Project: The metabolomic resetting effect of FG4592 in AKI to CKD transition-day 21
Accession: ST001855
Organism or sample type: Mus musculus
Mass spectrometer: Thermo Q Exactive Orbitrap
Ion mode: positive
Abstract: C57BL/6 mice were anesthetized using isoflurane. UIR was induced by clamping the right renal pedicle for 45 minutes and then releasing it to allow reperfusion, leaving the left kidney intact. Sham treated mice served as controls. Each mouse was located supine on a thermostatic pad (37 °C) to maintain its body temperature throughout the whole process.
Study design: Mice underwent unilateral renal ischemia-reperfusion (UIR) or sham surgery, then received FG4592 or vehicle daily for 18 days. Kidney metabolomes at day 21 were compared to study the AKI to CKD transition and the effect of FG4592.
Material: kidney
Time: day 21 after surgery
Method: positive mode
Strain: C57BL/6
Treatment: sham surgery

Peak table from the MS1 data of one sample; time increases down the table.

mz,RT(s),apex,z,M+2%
211.1,147,2.9e5,-,-
195.1,147,2.7e5,-,-
189.1,147,2.7e5,-,-
331.3,147,2.4e5,-,-
194.1,148,2.9e6,1,-
148.0,148,1.3e6,1,-
129.1,148,8.4e5,-,-
192.1,148,8.2e5,-,-
90.1,148,7.3e5,-,-
120.1,148,4.5e5,-,-
213.1,148,3.4e5,-,-
235.2,148,3.1e5,-,-
125.1,148,2.8e5,-,-
133.0,150,3.9e6,1,-
127.0,150,2.5e6,1,-
608.1,150,8.6e5,1,-
203.1,150,8.0e5,-,-
104.1,150,6.9e5,1,-
166.1,150,6.8e5,-,-
205.1,151,2.6e6,-,-
128.1,151,1.8e6,-,-
192.1,151,8.4e5,1,-
138.1,151,7.6e5,-,-
204.1,151,6.8e5,-,-
154.0,151,5.5e5,-,-
251.1,151,4.9e5,-,-
294.2,151,4.0e5,-,-
120.1,151,3.6e5,-,-
212.1,151,3.5e5,-,-
200.1,153,5.2e6,1,-
214.1,153,1.9e6,-,-
224.1,153,9.6e5,1,-
154.1,153,5.2e5,-,-
147.1,153,4.9e5,-,-
205.1,153,4.8e5,-,-
186.1,153,4.8e5,-,-
137.1,153,4.6e5,-,-
235.2,153,3.1e5,-,-
171.1,154,2.1e6,-,-
102.1,154,2.0e6,1,-
184.1,154,1.3e6,1,-
144.1,154,1.3e6,-,-
218.1,154,9.8e5,-,-
114.1,154,8.1e5,-,-
229.2,154,6.0e5,-,-
140.1,154,5.0e5,-,-
152.1,154,4.1e5,-,-
262.1,154,3.3e5,-,-
222.1,154,3.1e5,-,-
112.1,154,2.9e5,-,-
167.1,154,2.8e5,-,-
236.1,154,2.8e5,-,-
285.1,154,2.6e5,-,-
144.1,155,3.4e6,-,-
205.1,155,3.0e6,-,-
145.0,155,2.9e6,-,-
143.0,155,1.2e6,-,-
126.1,155,1.2e6,-,-
169.0,155,5.5e5,-,-
237.1,155,5.5e5,1,-
325.2,155,4.7e5,-,-
125.1,155,3.4e5,-,-
154.1,155,3.2e5,-,-
220.1,155,3.1e5,-,-
211.1,155,3.0e5,-,-
212.1,155,2.8e5,-,-
219.1,155,2.8e5,-,-
113.1,155,2.6e5,-,-
158.1,157,3.6e6,-,-
111.1,157,1.1e6,-,-
200.1,157,6.6e5,-,-
160.1,157,6.1e5,-,-
131.0,157,5.5e5,-,-
213.1,157,5.0e5,-,-
229.1,157,4.0e5,-,-
232.2,157,3.7e5,-,-
247.1,157,3.1e5,-,-
144.1,158,3.1e6,-,-
127.0,158,2.6e6,-,-
410.3,158,1.2e6,1,-
391.3,158,9.3e5,-,-
140.1,158,4.6e5,-,-
131.1,158,3.7e5,-,-
141.1,158,2.5e5,-,-
135.1,158,2.4e5,-,-
205.1,160,2.9e6,-,-
128.1,160,1.7e6,-,-
215.1,160,1.5e6,-,-
156.0,160,1.4e6,1,-
129.1,160,8.7e5,-,-
141.1,160,6.1e5,-,-
107.1,160,5.2e5,-,-
167.0,160,3.4e5,-,-
221.2,160,3.2e5,-,-
231.2,160,3.0e5,-,-
112.1,160,2.8e5,-,-
84.1,160,2.6e5,-,-
215.1,161,2.0e6,-,-
205.1,161,1.6e6,-,-
141.1,161,7.3e5,-,-
